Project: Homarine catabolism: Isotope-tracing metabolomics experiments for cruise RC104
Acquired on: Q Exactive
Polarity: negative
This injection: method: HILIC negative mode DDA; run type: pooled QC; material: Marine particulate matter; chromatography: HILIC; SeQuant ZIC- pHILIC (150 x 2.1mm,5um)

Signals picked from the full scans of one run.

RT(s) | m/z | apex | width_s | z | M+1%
433 | 61.115 | 7.9e4 | 20 | - | -
433 | 211.279 | 4.1e4 | 8 | - | -
433 | 156.942 | 2.9e4 | 29 | - | -
433 | 134.865 | 1.7e4 | 12 | - | -
434 | 141.000 | 6.7e4 | 42 | - | -
434 | 246.929 | 2.9e4 | 51 | - | -
434 | 212.019 | 2.8e4 | 26 | - | -
435 | 199.037 | 5.5e4 | 28 | - | -
435 | 222.914 | 1.7e4 | 56 | - | -
437 | 180.957 | 8.4e4 | 64 | 1 | 20
437 | 199.009 | 2.6e4 | 13 | - | -
437 | 117.054 | 1.7e4 | 68 | - | -
437 | 125.899 | 1.6e4 | 47 | - | -
438 | 61.017 | 6.7e4 | 5 | - | -
438 | 104.927 | 2.5e4 | 29 | - | -
439 | 96.976 | 5.8e4 | 6 | - | -
439 | 156.938 | 2.1e4 | 67 | - | -
439 | 194.905 | 1.5e4 | 111 | - | -
440 | 61.002 | 1.7e4 | 62 | - | -
440 | 117.927 | 1.6e4 | 47 | - | -
440 | 206.937 | 1.3e4 | 25 | - | -
442 | 122.966 | 3.3e4 | 26 | - | -
442 | 141.018 | 1.8e4 | 36 | - | -
443 | 61.115 | 9.9e4 | 5 | - | -
443 | 211.279 | 5.5e4 | 12 | - | -
443 | 125.034 | 3.5e4 | 10 | - | -
443 | 114.018 | 3.1e4 | 13 | - | -
443 | 188.092 | 1.9e4 | 76 | - | -
443 | 104.024 | 1.8e4 | 7 | - | -
443 | 152.045 | 1.4e4 | 39 | - | -
443 | 182.048 | 1.3e4 | 13 | - | -
444 | 129.055 | 1.5e4 | 26 | - | -
446 | 121.051 | 7.2e4 | 10 | - | -
446 | 163.062 | 5.6e4 | 9 | - | -
446 | 157.051 | 5.4e4 | 4 | - | -
446 | 147.067 | 4.8e4 | 8 | - | -
446 | 108.055 | 3.0e4 | 8 | - | -
446 | 121.040 | 3.0e4 | 21 | - | -
446 | 173.082 | 2.7e4 | 9 | - | -
446 | 133.040 | 2.6e4 | 7 | - | -
446 | 93.008 | 2.6e4 | 10 | - | -
446 | 146.035 | 2.1e4 | 27 | - | -
446 | 161.082 | 2.1e4 | 17 | - | -
446 | 202.073 | 1.8e4 | 19 | - | -
446 | 61.014 | 1.7e4 | 26 | - | -
446 | 185.083 | 1.7e4 | 17 | - | -
446 | 139.917 | 1.5e4 | 92 | - | -
447 | 164.034 | 1.7e4 | 107 | - | -
447 | 160.953 | 1.5e4 | 42 | - | -
448 | 212.131 | 4.1e4 | 74 | - | -
450 | 212.025 | 1.8e4 | 87 | - | -
450 | 87.007 | 1.6e4 | 126 | - | -
450 | 216.076 | 1.3e4 | 11 | - | -
451 | 238.948 | 3.2e4 | 33 | - | -
451 | 99.924 | 2.2e4 | 49 | - | -
451 | 121.028 | 2.1e4 | 10 | - | -
451 | 117.091 | 1.6e4 | 67 | - | -
451 | 61.004 | 1.5e4 | 20 | - | -
453 | 61.017 | 8.3e4 | 8 | - | -
453 | 105.988 | 6.0e4 | 127 | - | -
453 | 212.237 | 2.6e4 | 15 | - | -
453 | 103.919 | 1.3e4 | 17 | - | -
453 | 200.953 | 1.3e4 | 29 | - | -
455 | 155.082 | 2.5e4 | 22 | - | -
456 | 164.046 | 1.3e4 | 8 | - | -
458 | 131.035 | 7.2e4 | 8 | - | -
458 | 133.051 | 6.0e4 | 12 | - | -
458 | 171.067 | 4.7e4 | 13 | - | -
458 | 146.071 | 3.1e4 | 8 | - | -
458 | 134.071 | 3.0e4 | 15 | - | -
458 | 108.019 | 2.5e4 | 7 | - | -
458 | 96.008 | 1.9e4 | 15 | - | -
458 | 135.067 | 1.7e4 | 11 | - | -
458 | 89.013 | 1.5e4 | 15 | - | -
459 | 130.040 | 6.6e4 | 12 | - | -
459 | 61.036 | 3.7e4 | 15 | - | -
460 | 61.017 | 5.5e4 | 12 | - | -
460 | 212.018 | 3.3e4 | 11 | - | -
460 | 158.955 | 1.6e4 | 59 | - | -
463 | 235.953 | 1.8e4 | 102 | - | -
464 | 212.123 | 1.6e4 | 68 | - | -
464 | 61.026 | 1.5e4 | 46 | - | -
464 | 160.948 | 1.4e4 | 20 | - | -
465 | 228.069 | 2.3e4 | 66 | - | -
465 | 125.898 | 2.0e4 | 30 | - | -
465 | 120.019 | 1.7e4 | 28 | - | -
465 | 211.786 | 1.3e4 | 17 | - | -
467 | 121.051 | 6.8e4 | 33 | - | -
467 | 133.051 | 6.0e4 | 8 | - | -
467 | 131.035 | 5.3e4 | 5 | - | -
467 | 157.051 | 4.3e4 | 6 | - | -
467 | 141.965 | 2.0e4 | 34 | - | -
467 | 156.056 | 1.8e4 | 17 | - | -
468 | 106.942 | 7.0e4 | 7 | - | -
468 | 96.934 | 2.3e4 | 120 | - | -
468 | 160.051 | 1.7e4 | 30 | - | -
468 | 166.061 | 1.6e4 | 25 | - | -
468 | 127.050 | 1.6e4 | 16 | - | -
468 | 160.014 | 1.3e4 | 13 | - | -
470 | 258.044 | 1.6e4 | 22 | - | -
470 | 206.046 | 1.4e4 | 12 | - | -
471 | 157.015 | 9.0e4 | 177 | - | -
471 | 61.017 | 4.8e4 | 7 | - | -
471 | 157.011 | 1.4e4 | 38 | - | -
471 | 174.061 | 1.3e4 | 25 | - | -
472 | 110.035 | 6.9e4 | 8 | - | -
472 | 65.997 | 3.5e4 | 20 | - | -
472 | 159.076 | 2.0e4 | 13 | - | -
472 | 115.014 | 1.5e4 | 15 | - | -
474 | 160.060 | 3.5e4 | 16 | - | -
475 | 61.115 | 9.1e4 | 28 | - | -
475 | 211.279 | 5.7e4 | 14 | - | -
475 | 212.874 | 5.4e4 | 14 | - | -
475 | 71.013 | 2.1e4 | 25 | - | -
475 | 116.899 | 1.3e4 | 12 | - | -
475 | 311.169 | 1.3e4 | 24 | - | -
476 | 102.987 | 4.1e4 | 16 | - | -
476 | 212.017 | 4.0e4 | 100 | - | -
476 | 177.077 | 3.2e4 | 12 | - | -
476 | 134.864 | 2.5e4 | 19 | - | -
476 | 161.082 | 1.8e4 | 19 | - | -
476 | 174.066 | 1.6e4 | 20 | - | -
478 | 132.867 | 5.2e4 | 75 | - | -
478 | 106.980 | 2.9e4 | 16 | - | -
478 | 143.914 | 2.6e4 | 51 | - | -
478 | 204.963 | 1.9e4 | 14 | - | -
478 | 139.015 | 1.3e4 | 11 | - | -
479 | 118.040 | 6.3e4 | 14 | - | -
479 | 164.970 | 4.3e4 | 18 | - | -
479 | 161.044 | 2.9e4 | 20 | - | -
479 | 137.034 | 2.7e4 | 18 | - | -
479 | 209.968 | 2.4e4 | 14 | - | -
479 | 79.956 | 2.2e4 | 14 | - | -
479 | 198.078 | 2.2e4 | 41 | - | -
479 | 129.018 | 2.1e4 | 20 | - | -
479 | 125.990 | 2.0e4 | 14 | - | -
479 | 225.089 | 1.6e4 | 40 | - | -
479 | 112.984 | 1.5e4 | 55 | - | -
479 | 129.031 | 1.5e4 | 30 | - | -
479 | 158.046 | 1.4e4 | 12 | - | -
479 | 200.093 | 1.3e4 | 12 | - | -
480 | 105.045 | 9.7e4 | 22 | - | -
480 | 123.055 | 7.9e4 | 22 | - | -
480 | 150.066 | 6.6e4 | 20 | - | -
480 | 95.024 | 5.9e4 | 5 | - | -
480 | 124.050 | 5.2e4 | 20 | - | -
480 | 66.008 | 4.7e4 | 16 | - | -
480 | 93.008 | 3.7e4 | 13 | - | -
480 | 114.018 | 3.4e4 | 14 | - | -
480 | 76.987 | 2.8e4 | 6 | - | -
480 | 123.019 | 1.8e4 | 62 | - | -
480 | 132.019 | 1.7e4 | 37 | - | -
480 | 134.048 | 1.6e4 | 16 | - | -
480 | 108.038 | 1.4e4 | 29 | - | -
480 | 117.019 | 1.2e4 | 42 | - | -
482 | 88.039 | 6.5e4 | 82 | - | -
482 | 266.089 | 2.0e4 | 16 | - | -
482 | 61.115 | 1.7e4 | 9 | - | -
482 | 164.046 | 1.6e4 | 33 | - | -
483 | 144.065 | 1.9e4 | 14 | - | -
483 | 211.066 | 1.6e4 | 11 | - | -
484 | 170.996 | 9.1e4 | 17 | - | -
484 | 139.015 | 3.5e4 | 7 | - | -
484 | 168.014 | 2.3e4 | 21 | - | -
484 | 148.043 | 1.9e4 | 15 | - | -
484 | 159.886 | 1.7e4 | 50 | - | -
484 | 150.016 | 1.5e4 | 25 | - | -
484 | 146.972 | 1.5e4 | 20 | - | -
485 | 149.046 | 3.0e4 | 24 | - | -
485 | 211.912 | 2.4e4 | 15 | - | -
485 | 133.059 | 1.9e4 | 48 | - | -
485 | 89.013 | 1.5e4 | 44 | - | -
486 | 133.051 | 7.8e4 | 26 | - | -
486 | 131.035 | 7.3e4 | 7 | - | -
486 | 107.043 | 7.0e4 | 21 | - | -
486 | 61.017 | 6.2e4 | 15 | - | -
486 | 157.051 | 5.4e4 | 9 | - | -
486 | 171.067 | 5.2e4 | 20 | - | -
486 | 159.067 | 4.9e4 | 22 | - | -
486 | 186.078 | 4.0e4 | 7 | - | -
486 | 172.957 | 3.1e4 | 29 | - | -
486 | 144.056 | 3.0e4 | 10 | - | -
486 | 90.008 | 2.8e4 | 11 | - | -
486 | 116.024 | 2.7e4 | 29 | - | -
486 | 189.077 | 2.6e4 | 16 | - | -
486 | 119.060 | 2.6e4 | 7 | - | -
486 | 172.062 | 2.4e4 | 16 | - | -
486 | 119.024 | 2.0e4 | 12 | - | -
486 | 135.030 | 1.8e4 | 42 | - | -
486 | 202.073 | 1.7e4 | 27 | - | -
486 | 134.865 | 1.6e4 | 70 | - | -
486 | 156.056 | 1.6e4 | 19 | - | -
486 | 210.078 | 1.2e4 | 23 | - | -
488 | 141.000 | 7.6e4 | 21 | - | -
489 | 267.073 | 3.1e4 | 17 | - | -
491 | 95.975 | 5.5e4 | 100 | - | -
491 | 211.279 | 5.4e4 | 15 | - | -
491 | 61.036 | 3.1e4 | 25 | - | -
492 | 125.899 | 1.8e4 | 24 | - | -
492 | 162.041 | 1.3e4 | 22 | - | -
492 | 115.002 | 1.2e4 | 18 | - | -
493 | 61.001 | 8.8e4 | 12 | - | -
493 | 61.017 | 4.4e4 | 25 | - | -
493 | 212.133 | 3.4e4 | 48 | - | -
493 | 108.019 | 3.2e4 | 13 | - | -
493 | 322.918 | 1.7e4 | 9 | - | -
493 | 211.786 | 1.3e4 | 29 | - | -
494 | 139.015 | 4.5e4 | 17 | - | -
494 | 114.900 | 2.3e4 | 58 | - | -
494 | 193.972 | 1.3e4 | 9 | - | -
498 | 238.948 | 2.6e4 | 47 | - | -
498 | 116.958 | 1.6e4 | 47 | - | -
498 | 264.928 | 1.3e4 | 18 | - | -
500 | 157.000 | 1.4e4 | 29 | - | -
503 | 96.976 | 7.3e4 | 65 | - | -
503 | 121.028 | 2.3e4 | 17 | - | -
503 | 61.026 | 1.6e4 | 39 | - | -
504 | 198.955 | 4.1e4 | 40 | - | -
505 | 257.947 | 1.4e4 | 41 | - | -
505 | 94.992 | 1.4e4 | 28 | - | -
506 | 203.082 | 2.0e4 | 25 | - | -
508 | 146.045 | 3.2e4 | 16 | - | -
508 | 194.030 | 2.2e4 | 12 | - | -
508 | 61.002 | 1.7e4 | 25 | - | -
508 | 103.919 | 1.6e4 | 47 | - | -
508 | 119.034 | 1.6e4 | 25 | - | -
509 | 146.071 | 3.5e4 | 26 | - | -
509 | 174.973 | 2.5e4 | 33 | - | -
509 | 135.055 | 1.8e4 | 22 | - | -
509 | 94.003 | 1.7e4 | 15 | - | -
509 | 154.050 | 1.7e4 | 21 | - | -
509 | 135.067 | 1.6e4 | 16 | - | -
509 | 69.008 | 1.6e4 | 13 | - | -
509 | 140.045 | 1.5e4 | 9 | - | -
510 | 61.001 | 7.7e4 | 7 | - | -
510 | 65.013 | 7.6e4 | 15 | - | -
510 | 345.130 | 2.5e4 | 16 | - | -
510 | 94.029 | 1.6e4 | 41 | - | -
512 | 125.034 | 3.2e4 | 19 | - | -
512 | 121.039 | 2.7e4 | 21 | - | -
512 | 165.077 | 2.0e4 | 10 | - | -
512 | 152.046 | 1.8e4 | 11 | - | -
512 | 258.944 | 1.5e4 | 37 | - | -
512 | 160.051 | 1.4e4 | 22 | - | -
513 | 172.976 | 7.8e4 | 62 | - | -
513 | 133.051 | 6.0e4 | 8 | - | -
513 | 163.062 | 5.8e4 | 15 | - | -
513 | 121.028 | 2.2e4 | 5 | - | -
513 | 198.078 | 2.1e4 | 16 | - | -
513 | 116.899 | 1.3e4 | 20 | - | -
513 | 288.958 | 1.3e4 | 7 | - | -
514 | 130.040 | 8.9e4 | 10 | - | -
514 | 131.035 | 7.3e4 | 33 | - | -
514 | 147.067 | 4.8e4 | 21 | - | -
514 | 186.078 | 4.5e4 | 19 | - | -
514 | 187.062 | 2.3e4 | 6 | - | -
514 | 110.043 | 2.3e4 | 10 | - | -
514 | 172.062 | 2.1e4 | 17 | - | -
514 | 139.050 | 2.0e4 | 15 | - | -
514 | 161.082 | 2.0e4 | 29 | - | -
514 | 161.046 | 1.9e4 | 7 | - | -
514 | 150.030 | 1.8e4 | 15 | - | -
514 | 166.061 | 1.6e4 | 32 | - | -
514 | 84.019 | 1.5e4 | 16 | - | -
514 | 125.899 | 1.4e4 | 15 | - | -
516 | 121.028 | 2.3e4 | 8 | - | -
516 | 171.138 | 2.0e4 | 45 | - | -
517 | 192.972 | 4.7e4 | 36 | - | -
517 | 256.946 | 3.4e4 | 42 | - | -
517 | 173.977 | 2.6e4 | 13 | - | -
517 | 322.918 | 1.6e4 | 24 | - | -
517 | 193.972 | 1.4e4 | 28 | - | -
519 | 134.959 | 4.7e4 | 107 | - | -
519 | 242.078 | 3.6e4 | 20 | - | -
520 | 190.974 | 9.7e4 | 45 | - | -
520 | 178.814 | 3.2e4 | 11 | - | -
520 | 268.071 | 2.4e4 | 25 | - | -
520 | 160.848 | 2.2e4 | 10 | - | -
520 | 176.816 | 1.6e4 | 13 | - | -
521 | 96.976 | 7.9e4 | 49 | - | -
521 | 142.962 | 2.4e4 | 45 | - | -
521 | 158.850 | 2.1e4 | 8 | - | -
521 | 212.026 | 1.5e4 | 8 | - | -
522 | 176.092 | 3.1e4 | 18 | - | -
522 | 141.066 | 2.0e4 | 12 | - | -
522 | 230.967 | 1.6e4 | 38 | - | -
522 | 127.050 | 1.5e4 | 26 | - | -
524 | 148.051 | 6.3e4 | 10 | - | -
524 | 163.896 | 3.8e4 | 10 | - | -
524 | 137.035 | 3.3e4 | 17 | - | -
524 | 206.952 | 2.5e4 | 26 | - | -
524 | 113.034 | 2.0e4 | 12 | - | -
524 | 135.055 | 1.6e4 | 8 | - | -
524 | 152.045 | 1.3e4 | 11 | - | -
524 | 100.003 | 1.3e4 | 36 | - | -
525 | 61.115 | 9.1e4 | 10 | - | -
525 | 165.894 | 3.3e4 | 10 | - | -
525 | 90.008 | 1.8e4 | 9 | - | -
525 | 135.066 | 1.7e4 | 8 | - | -
525 | 200.953 | 1.7e4 | 48 | - | -
526 | 61.016 | 8.3e4 | 12 | - | -
526 | 96.984 | 2.3e4 | 59 | - | -
526 | 252.884 | 2.3e4 | 14 | - | -
528 | 76.987 | 2.1e4 | 15 | - | -
528 | 138.030 | 1.9e4 | 8 | - | -
528 | 84.027 | 1.5e4 | 36 | - | -
529 | 254.882 | 3.1e4 | 22 | - | -
529 | 212.237 | 2.3e4 | 13 | - | -
529 | 139.015 | 1.5e4 | 24 | - | -
530 | 300.684 | 3.6e4 | 8 | - | -
530 | 93.008 | 3.1e4 | 16 | - | -
530 | 234.892 | 1.9e4 | 26 | - | -
530 | 94.913 | 1.9e4 | 10 | - | -
530 | 165.077 | 1.3e4 | 11 | - | -
532 | 141.921 | 4.2e4 | 8 | - | -
532 | 61.002 | 2.8e4 | 62 | - | -
532 | 190.021 | 2.2e4 | 11 | - | -
532 | 80.929 | 2.0e4 | 15 | - | -
532 | 236.890 | 1.9e4 | 12 | - | -
533 | 80.902 | 3.1e4 | 15 | - | -
533 | 254.888 | 2.6e4 | 6 | - | -
533 | 106.980 | 2.1e4 | 15 | - | -
533 | 133.014 | 1.8e4 | 7 | - | -
533 | 266.734 | 3.5e4 | 13 | - | -
533 | 197.898 | 1.7e4 | 15 | - | -
535 | 389.668 | 7.3e4 | 38 | - | -
535 | 264.736 | 7.0e4 | 12 | - | -
535 | 218.895 | 6.1e4 | 29 | - | -
535 | 455.869 | 4.9e4 | 11 | - | -
535 | 136.908 | 4.6e4 | 47 | - | -
535 | 167.851 | 3.5e4 | 53 | - | -
535 | 243.765 | 3.2e4 | 13 | - | -
535 | 470.861 | 2.6e4 | 12 | - | -
535 | 207.898 | 2.5e4 | 14 | - | -
535 | 260.740 | 2.4e4 | 14 | - | -
535 | 212.124 | 1.7e4 | 64 | - | -
536 | 391.666 | 7.2e4 | 36 | - | -
536 | 212.874 | 7.1e4 | 30 | - | -
536 | 211.279 | 6.5e4 | 14 | - | -
536 | 169.849 | 5.3e4 | 36 | - | -
536 | 138.906 | 4.4e4 | 27 | - | -
536 | 212.017 | 4.4e4 | 34 | - | -
536 | 371.609 | 4.1e4 | 15 | - | -
536 | 181.841 | 1.6e4 | 6 | - | -
537 | 377.602 | 9.6e4 | 36 | - | -
537 | 205.900 | 6.5e4 | 11 | - | -
537 | 457.867 | 5.9e4 | 14 | - | -
537 | 300.685 | 5.8e4 | 27 | - | -
537 | 459.865 | 3.2e4 | 11 | - | -
537 | 144.920 | 2.8e4 | 19 | - | -
537 | 202.820 | 2.8e4 | 32 | - | -
537 | 241.767 | 2.0e4 | 29 | - | -
537 | 330.885 | 1.8e4 | 5 | - | -
537 | 468.863 | 1.7e4 | 15 | - | -
537 | 123.702 | 1.4e4 | 11 | - | -
538 | 160.842 | 8.0e4 | 26 | - | -
538 | 262.738 | 7.3e4 | 13 | - | -
538 | 158.844 | 5.2e4 | 13 | - | -
538 | 393.664 | 3.4e4 | 29 | - | -
538 | 203.902 | 3.0e4 | 23 | - | -
538 | 212.237 | 2.7e4 | 6 | - | -
538 | 332.883 | 2.2e4 | 7 | - | -
538 | 123.680 | 1.5e4 | 19 | - | -
540 | 200.822 | 4.1e4 | 19 | - | -
540 | 61.036 | 3.6e4 | 18 | - | -
541 | 226.054 | 6.0e4 | 278 | - | -
541 | 233.932 | 4.0e4 | 21 | - | -
541 | 162.840 | 4.0e4 | 22 | - | -
541 | 106.942 | 3.7e4 | 5 | - | -
541 | 379.600 | 3.1e4 | 13 | - | -
541 | 216.897 | 3.0e4 | 34 | - | -
541 | 198.824 | 2.4e4 | 25 | - | -
541 | 115.039 | 1.9e4 | 12 | - | -
542 | 356.875 | 3.8e4 | 29 | - | -
542 | 220.893 | 3.4e4 | 21 | - | -
542 | 387.671 | 3.3e4 | 34 | - | -
542 | 134.071 | 2.4e4 | 18 | - | -
542 | 78.905 | 2.1e4 | 28 | - | -
542 | 258.813 | 2.1e4 | 11 | - | -
544 | 136.051 | 6.8e4 | 18 | - | -
544 | 133.051 | 6.2e4 | 18 | - | -
544 | 122.035 | 5.3e4 | 24 | - | -
544 | 93.008 | 3.6e4 | 21 | - | -
544 | 358.873 | 3.6e4 | 30 | - | -
544 | 90.008 | 3.2e4 | 7 | - | -
544 | 149.046 | 2.9e4 | 22 | - | -
544 | 78.930 | 2.6e4 | 23 | - | -
544 | 80.728 | 2.1e4 | 28 | - | -
544 | 119.060 | 2.0e4 | 16 | - | -
544 | 94.912 | 1.8e4 | 7 | - | -
544 | 107.037 | 1.6e4 | 15 | - | -
544 | 336.327 | 1.6e4 | 33 | - | -
545 | 141.000 | 7.4e4 | 96 | - | -
545 | 226.760 | 6.2e4 | 53 | - | -
545 | 300.682 | 3.1e4 | 12 | - | -
545 | 61.026 | 2.7e4 | 27 | - | -
545 | 116.024 | 2.6e4 | 16 | - | -
545 | 154.086 | 2.2e4 | 54 | - | -
545 | 199.170 | 2.0e4 | 38 | - | -
545 | 161.046 | 1.6e4 | 15 | - | -
